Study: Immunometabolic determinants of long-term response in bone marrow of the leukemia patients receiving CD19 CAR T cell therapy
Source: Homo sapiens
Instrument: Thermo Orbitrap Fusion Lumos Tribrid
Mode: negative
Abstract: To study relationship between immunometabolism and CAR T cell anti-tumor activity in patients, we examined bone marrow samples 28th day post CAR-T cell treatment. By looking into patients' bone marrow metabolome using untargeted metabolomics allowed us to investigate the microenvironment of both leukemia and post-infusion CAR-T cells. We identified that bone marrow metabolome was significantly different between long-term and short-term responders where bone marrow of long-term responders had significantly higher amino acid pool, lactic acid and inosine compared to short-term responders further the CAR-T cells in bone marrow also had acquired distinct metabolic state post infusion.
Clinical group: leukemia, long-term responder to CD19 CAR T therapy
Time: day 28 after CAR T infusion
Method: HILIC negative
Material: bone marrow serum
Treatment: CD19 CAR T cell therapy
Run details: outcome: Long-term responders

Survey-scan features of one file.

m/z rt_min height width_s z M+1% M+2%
71.050 2.38 1.4e5 15 - - -
136.991 2.38 1.1e5 45 - - -
245.140 2.38 9.5e4 14 - - -
224.078 2.38 8.1e4 8 - - -
636.351 2.38 8.0e4 11 - - -
254.961 2.38 7.5e4 7 - - -
176.035 2.38 7.1e4 3 - - -
176.817 2.38 7.0e4 5 - - -
327.181 2.39 3.0e5 20 1 22 -
237.109 2.39 2.0e5 28 - - -
201.113 2.39 1.8e5 21 - - -
251.127 2.39 1.3e5 11 - - -
255.197 2.39 1.1e5 22 - - -
96.942 2.39 7.6e4 78 - - -
297.280 2.39 7.4e4 3 - - -
76.970 2.40 9.4e4 57 - - -
173.009 2.40 8.0e4 32 - - -
115.048 2.40 7.5e4 3 - - -
190.965 2.41 3.9e5 8 - - -
79.957 2.41 2.1e5 20 - - -
214.965 2.41 1.9e5 12 - - -
472.230 2.41 1.3e5 16 - - -
100.934 2.41 1.2e5 16 - - -
78.923 2.41 1.1e5 13 - - -
337.237 2.41 8.9e4 18 - - -
459.224 2.41 7.2e4 8 - - -
213.113 2.42 1.3e5 14 - - -
427.198 2.43 6.2e5 17 1 22 -
232.059 2.43 5.6e5 28 2 24 -
112.015 2.43 4.9e5 9 - - -
221.067 2.43 4.5e5 13 - - -
165.019 2.43 4.0e5 13 - - -
469.227 2.43 3.3e5 9 1 35 18
237.062 2.43 2.9e5 51 - - -
163.040 2.43 2.7e5 13 - - -
225.571 2.43 1.8e5 27 - - -
287.612 2.43 1.3e5 10 - - -
285.979 2.43 1.2e5 17 - - -
332.997 2.43 9.7e4 21 - - -
346.000 2.43 9.6e4 13 - - -
260.056 2.43 9.4e4 27 - - -
297.170 2.43 8.7e4 22 - - -
500.279 2.43 8.6e4 22 - - -
509.289 2.43 8.4e4 19 - - -
279.614 2.43 7.0e4 8 - - -
300.135 2.44 7.6e5 18 1 19 -
154.948 2.44 6.0e5 83 - - -
162.020 2.44 2.0e5 19 - - -
225.113 2.44 1.7e5 11 - - -
349.202 2.44 1.4e5 13 - - -
251.096 2.44 1.0e5 20 - - -
135.971 2.44 8.9e4 101 - - -
351.145 2.44 8.5e4 12 - - -
163.061 2.44 8.1e4 10 - - -
285.227 2.44 7.2e4 11 - - -
277.144 2.45 1.8e5 34 - - -
241.967 2.45 9.1e4 15 - - -
196.106 2.46 1.6e5 12 - - -
132.923 2.46 1.1e5 51 - - -
239.107 2.46 9.1e4 13 - - -
113.028 2.46 7.0e4 6 - - -
261.074 2.46 4.6e5 10 1 15 -
227.067 2.46 4.5e5 17 - - -
331.130 2.46 1.9e5 23 - - -
158.950 2.47 4.7e5 12 - - -
284.223 2.47 3.4e5 16 - - -
115.944 2.47 2.5e5 15 - - -
151.113 2.47 1.3e5 12 - - -
287.089 2.47 1.2e5 15 - - -
195.103 2.48 1.3e6 13 - - -
375.100 2.49 2.8e5 18 1 22 -
610.374 2.49 1.3e5 8 - - -
240.874 2.49 1.1e5 5 - - -
89.027 2.49 1.0e5 4 - - -
164.002 2.49 9.9e4 18 - - -
238.877 2.49 8.7e4 7 - - -
243.965 2.49 8.2e4 14 - - -
308.099 2.49 7.0e4 10 - - -
256.967 2.50 1.1e6 15 - - -
179.844 2.50 5.2e5 14 1 15 103
169.850 2.50 3.9e5 28 - - -
293.088 2.50 3.6e5 22 - - -
309.897 2.50 3.2e5 12 - - -
373.102 2.50 2.9e5 19 - - -
197.043 2.50 2.5e5 29 - - -
272.944 2.50 1.3e5 16 - - -
242.970 2.50 1.2e5 9 - - -
121.078 2.50 8.8e4 31 - - -
258.965 2.52 1.2e6 16 - - -
307.900 2.52 2.9e5 13 - - -
449.131 2.52 1.9e5 11 - - -
253.069 2.52 1.1e5 6 - - -
274.025 2.52 6.7e4 10 - - -
295.028 2.53 1.3e5 13 - - -
226.761 2.53 8.5e4 22 - - -
306.994 2.54 2.7e5 11 - - -
182.840 2.54 1.3e5 15 - - -
270.946 2.54 1.2e5 15 - - -
216.948 2.54 1.0e5 6 - - -
158.845 2.54 8.3e4 7 - - -
218.946 2.54 7.8e4 6 - - -
273.976 2.55 3.5e5 17 - - -
224.763 2.55 3.0e5 24 - - -
308.992 2.55 3.0e5 11 - - -
182.825 2.55 2.7e5 8 - - -
576.251 2.55 1.7e5 10 1 28 -
220.767 2.55 1.7e5 25 - - -
194.906 2.55 1.5e5 2 - - -
180.827 2.55 1.4e5 7 - - -
184.823 2.55 1.4e5 7 - - -
240.971 2.55 1.4e5 10 - - -
259.968 2.55 7.8e4 14 - - -
176.850 2.56 2.4e5 16 - - -
574.252 2.56 1.7e5 10 - - -
243.766 2.56 1.4e5 12 - - -
160.843 2.56 1.4e5 8 - - -
171.848 2.56 1.2e5 28 - - -
216.854 2.56 9.2e4 11 - - -
321.003 2.56 7.4e4 10 - - -
257.970 2.56 7.4e4 14 - - -
222.765 2.57 3.9e5 25 - - -
167.852 2.57 3.1e5 29 - - -
245.763 2.57 8.2e4 11 - - -
161.914 2.57 7.7e4 14 - - -
241.768 2.57 7.3e4 10 - - -
261.007 2.60 2.3e5 11 - - -
319.005 2.60 8.5e4 12 - - -
80.919 2.62 7.2e5 5 - - -
179.013 2.62 1.8e5 24 - - -
241.145 2.63 7.8e5 14 1 13 -
271.978 2.63 3.5e5 15 - - -
80.921 2.64 1.1e5 16 - - -
226.068 2.64 7.6e4 14 - - -
225.070 2.67 6.3e5 32 - - -
239.078 2.67 1.6e5 12 - - -
137.036 2.70 7.4e4 28 - - -
471.188 2.73 2.3e5 25 - - -
290.969 2.73 8.8e4 18 - - -
213.017 2.74 7.7e5 22 1 8 37
355.072 2.74 3.9e5 49 - - -
151.948 2.74 3.2e5 60 - - -
164.043 2.74 2.2e5 21 - - -
255.047 2.74 9.2e4 60 - - -
137.095 2.75 1.9e5 20 - - -
178.815 2.75 9.4e4 10 - - -
228.028 2.76 1.3e5 55 - - -
132.996 2.77 7.4e4 14 - - -
87.011 2.79 8.1e4 9 - - -
288.018 2.79 7.7e4 45 - - -
135.066 2.80 1.3e5 14 - - -
309.119 2.80 1.3e5 23 - - -
287.975 2.80 9.0e4 7 - - -
178.044 2.80 8.2e4 31 - - -
71.014 2.81 3.7e5 57 - - -
83.025 2.81 1.5e5 19 - - -
195.087 2.81 1.0e5 14 - - -
149.046 2.82 8.5e5 41 - - -
180.030 2.82 1.9e5 36 - - -
471.243 2.82 1.2e5 19 - - -
285.979 2.82 1.1e5 24 - - -
284.083 2.82 8.6e4 86 - - -
257.984 2.82 8.1e4 38 - - -
203.129 2.82 8.0e4 16 - - -
346.000 2.82 7.2e4 33 - - -
177.040 2.82 1.1e6 39 - - -
85.029 2.82 8.5e5 58 1 5 -
227.129 2.82 1.8e5 16 - - -
99.045 2.82 1.3e5 13 - - -
197.068 2.82 8.5e4 32 - - -
292.192 2.86 1.0e5 99 - - -
342.265 2.86 8.4e4 11 - - -
140.010 2.86 7.3e4 14 - - -
267.072 2.87 1.3e5 28 - - -
291.033 2.87 9.6e4 27 - - -
114.028 2.88 1.6e5 42 - - -
295.182 2.89 8.7e4 73 - - -
119.035 2.90 4.2e5 252 - - -
132.038 2.90 1.1e5 36 - - -
249.186 2.95 7.8e4 42 - - -
87.011 2.95 7.2e4 18 - - -
235.121 2.96 2.9e5 73 1 18 -
352.213 2.96 2.3e5 70 - - -
146.025 2.96 2.3e5 55 - - -
306.044 3.00 8.4e4 25 - - -
160.937 3.03 1.4e5 11 - - -
119.050 3.11 1.0e5 24 - - -
147.045 3.12 1.5e5 22 - - -
206.155 3.13 1.2e5 166 - - -
132.075 3.15 1.1e5 39 - - -
308.085 3.18 7.0e4 14 - - -
415.115 3.21 1.2e5 35 - - -
195.139 3.31 7.9e4 80 - - -
73.030 3.34 9.3e5 3 - - -
101.024 3.34 8.9e5 41 - - -
279.106 3.34 5.0e5 12 - - -
145.051 3.34 8.2e4 62 - - -
226.145 3.34 7.4e4 97 - - -
279.157 3.35 1.1e5 18 - - -
151.045 3.36 1.1e5 8 - - -
107.053 3.36 8.9e4 14 - - -
121.029 3.37 8.0e5 109 - - -
357.101 3.37 1.2e5 14 - - -
138.056 3.37 1.1e5 26 - - -
106.042 3.37 8.3e4 19 - - -
448.084 3.38 4.6e5 16 1 28 -
280.145 3.39 9.4e4 16 - - -
149.945 3.39 8.8e4 75 - - -
379.049 3.40 1.5e5 13 - - -
279.147 3.42 2.7e5 16 - - -
149.024 3.42 2.7e5 71 - - -
132.868 3.42 8.4e4 50 - - -
279.142 3.43 6.3e5 18 - - -
87.045 3.43 2.2e5 23 - - -
280.135 3.43 7.8e4 8 - - -
317.080 3.44 2.4e5 65 - - -
320.074 3.44 1.1e5 12 - - -
103.957 3.44 8.0e4 80 - - -
127.076 3.44 7.5e4 16 - - -
257.078 3.45 1.1e6 16 1 12 -
293.055 3.45 1.6e5 13 - - -
347.997 3.45 1.6e5 11 - - -
581.238 3.45 1.4e5 10 1 35 -
401.108 3.45 1.1e5 19 - - -
471.151 3.45 9.3e4 15 - - -
790.561 3.45 9.0e4 16 - - -
362.047 3.45 8.1e4 12 - - -
204.942 3.45 8.0e4 31 - - -
167.035 3.46 1.0e5 40 - - -
178.296 3.46 9.4e4 8 - - -
281.089 3.48 1.6e5 12 - - -
121.992 3.48 1.2e5 109 - - -
111.009 3.49 1.9e5 20 - - -
185.022 3.49 1.1e5 16 - - -
226.996 3.50 8.9e5 19 - - -
254.015 3.50 5.4e5 22 - - -
173.009 3.50 2.5e5 22 - - -
762.510 3.50 9.7e4 12 1 64 -
236.005 3.50 9.2e4 15 - - -
498.290 3.50 7.2e4 30 - - -
228.993 3.51 3.1e5 19 - - -
225.070 3.51 1.6e5 23 2 30 -
121.066 3.51 8.8e4 43 - - -
407.281 3.52 9.9e4 28 - - -
228.000 3.52 6.9e4 15 - - -
305.013 3.53 1.6e5 19 - - -
295.031 3.53 1.0e5 16 - - -
142.999 3.54 2.7e5 22 - - -
225.063 3.55 1.7e5 13 - - -
178.298 3.55 8.0e4 5 - - -
99.009 3.56 4.7e5 24 - - -
160.936 3.57 1.2e6 36 - - -
179.038 3.58 2.3e5 81 - - -
341.111 3.58 6.9e4 16 - - -
135.066 3.59 7.3e4 16 - - -
309.083 3.60 1.2e5 28 - - -
759.567 3.61 6.7e4 26 - - -
161.936 3.62 1.6e5 34 - - -
124.040 3.63 1.4e5 25 - - -
606.410 3.63 9.0e4 18 - - -
93.009 3.64 1.1e5 11 - - -
279.158 3.64 7.0e4 4 - - -
605.407 3.67 2.4e5 19 - - -
247.073 3.67 8.5e4 24 - - -
223.082 3.67 7.4e4 33 - - -
134.047 3.68 1.4e5 20 - - -
246.075 3.69 7.4e5 29 2 25 -
194.906 3.69 1.9e5 14 - - -
179.013 3.70 1.5e5 24 - - -
263.950 3.70 1.5e5 45 - - -
163.061 3.70 1.0e5 24 - - -
288.018 3.70 7.5e4 25 - - -
474.965 3.71 1.1e5 148 - - -
296.107 3.72 8.8e4 15 - - -
117.065 3.72 7.2e4 18 - - -
288.002 3.73 1.5e5 79 - - -
117.063 3.73 9.4e4 28 - - -
125.900 3.73 7.0e4 56 - - -
251.129 3.74 1.3e5 19 - - -
153.982 3.74 7.4e4 36 - - -
295.103 3.75 7.6e5 31 - - -
238.913 3.75 1.4e5 30 - - -
199.059 3.76 5.3e5 26 - - -
257.101 3.76 2.2e5 17 - - -
199.978 3.76 1.1e5 26 - - -
612.389 3.78 1.4e5 25 - - -
267.109 3.80 1.8e5 15 - - -
209.067 3.80 1.7e5 16 - - -
117.059 3.81 7.5e5 33 1 9 -
216.854 3.82 8.3e4 37 - - -
285.888 3.82 8.2e4 44 - - -
123.087 3.83 1.5e5 42 - - -
202.033 3.83 1.1e5 35 - - -
300.132 3.85 7.3e4 35 - - -
75.009 3.86 4.9e5 57 - - -
290.969 3.86 1.3e5 40 - - -
191.020 3.87 2.9e5 65 - - -
248.960 3.88 6.8e4 21 - - -
103.004 3.90 4.7e5 53 - - -
165.077 3.91 7.0e4 24 - - -
117.058 3.93 6.6e5 33 1 10 -
89.026 3.93 1.1e5 80 - - -
240.036 3.94 1.6e5 97 - - -
178.297 3.94 1.1e5 3 - - -
443.193 3.94 9.2e4 36 - - -
311.185 3.94 8.1e4 27 - - -
591.391 3.95 1.3e5 19 - - -
225.113 3.95 1.0e5 49 - - -
401.031 3.95 9.2e4 39 - - -
212.002 3.95 8.4e4 44 - - -
215.129 3.95 7.7e4 118 - - -
286.015 3.99 4.1e5 38 - - -
71.050 3.99 1.5e5 31 - - -
227.054 4.00 2.0e5 29 - - -
300.031 4.00 7.6e4 15 - - -
134.895 4.01 5.6e5 54 - - -
248.960 4.04 7.3e4 5 - - -
151.026 4.05 5.8e5 15 - - -
283.999 4.05 7.4e4 43 - - -
347.073 4.06 6.6e5 15 - - -
129.019 4.07 5.4e5 118 - - -
179.035 4.08 1.5e5 41 - - -
383.108 4.08 1.1e5 18 - - -
243.085 4.08 7.0e4 6 - - -
215.002 4.09 1.7e5 56 - - -
211.977 4.09 9.9e4 27 - - -
291.989 4.11 1.4e5 134 - - -
368.984 4.11 7.2e4 25 - - -
288.019 4.12 7.0e4 13 - - -
114.056 4.13 7.6e4 26 - - -
348.077 4.15 9.0e4 16 - - -
366.154 4.16 3.0e5 19 - - -
359.110 4.16 1.8e5 17 - - -
363.141 4.16 1.3e5 16 - - -
545.176 4.16 8.7e4 13 - - -
409.151 4.17 1.3e5 96 - - -
199.007 4.17 9.9e4 84 - - -
181.072 4.18 4.6e5 17 - - -
121.051 4.18 3.3e5 19 - - -
178.298 4.18 1.3e5 5 - - -
124.972 4.18 1.0e5 107 - - -
153.031 4.18 9.9e4 20 - - -
112.058 4.19 1.0e5 20 - - -
110.025 4.20 1.0e6 18 1 6 -
82.030 4.20 2.9e5 19 - - -
364.102 4.20 9.9e4 44 - - -
166.994 4.20 7.9e4 159 - - -
111.020 4.21 8.2e5 19 - - -
325.065 4.21 7.2e5 17 - - -
200.056 4.21 7.0e5 17 - - -
358.059 4.21 1.5e5 19 - - -
317.063 4.21 1.0e5 14 - - -
182.046 4.21 7.2e4 19 - - -
354.064 4.21 6.9e4 12 - - -
423.105 4.21 6.8e4 13 - - -
523.194 4.22 5.9e5 17 - - -
122.025 4.22 1.6e5 20 - - -
360.998 4.23 3.8e5 18 1 20 -
487.132 4.23 3.6e5 13 - - -
555.239 4.23 1.3e5 16 - - -
413.024 4.23 1.0e5 12 - - -
364.064 4.23 9.6e4 15 - - -
538.250 4.23 9.2e4 17 - - -
94.030 4.23 7.6e4 24 - - -
353.060 4.25 4.3e5 16 - - -
361.046 4.25 3.7e5 21 - - -
140.035 4.25 3.0e5 17 - - -
88.004 4.25 1.5e5 83 - - -
155.046 4.25 1.0e5 19 - - -
412.022 4.26 4.0e5 17 - - -
152.035 4.26 3.2e5 19 - - -
112.049 4.26 2.1e5 20 - - -
524.197 4.26 1.7e5 17 - - -
357.055 4.27 1.2e6 18 - - -
379.101 4.27 6.5e5 10 - - -
537.246 4.27 2.4e5 19 - - -
448.137 4.27 1.6e5 14 - - -
160.937 4.27 1.4e5 10 - - -
326.069 4.27 1.2e5 16 - - -
341.196 4.27 1.1e5 65 - - -
569.255 4.27 9.1e4 20 - - -
94.995 4.27 8.1e4 211 - - -
174.041 4.27 7.8e4 19 - - -
282.039 4.28 1.9e5 17 - - -
328.079 4.28 1.2e5 16 - - -
488.136 4.28 7.9e4 13 - - -
279.047 4.28 6.7e4 12 - - -
305.099 4.29 4.1e5 18 1 19 -
243.069 4.29 3.1e5 16 - - -
113.049 4.29 2.1e5 22 - - -
367.045 4.29 1.3e5 20 - - -
401.083 4.29 8.9e4 10 - - -
313.175 4.29 8.4e4 91 - - -
495.118 4.30 1.9e5 18 - - -
342.988 4.30 1.7e5 17 - - -
308.063 4.30 9.4e4 20 - - -
333.094 4.31 9.2e5 17 1 14 -
305.013 4.31 2.1e5 20 - - -
84.009 4.31 9.7e4 21 - - -
380.104 4.31 9.1e4 11 - - -
393.098 4.31 7.4e4 9 - - -
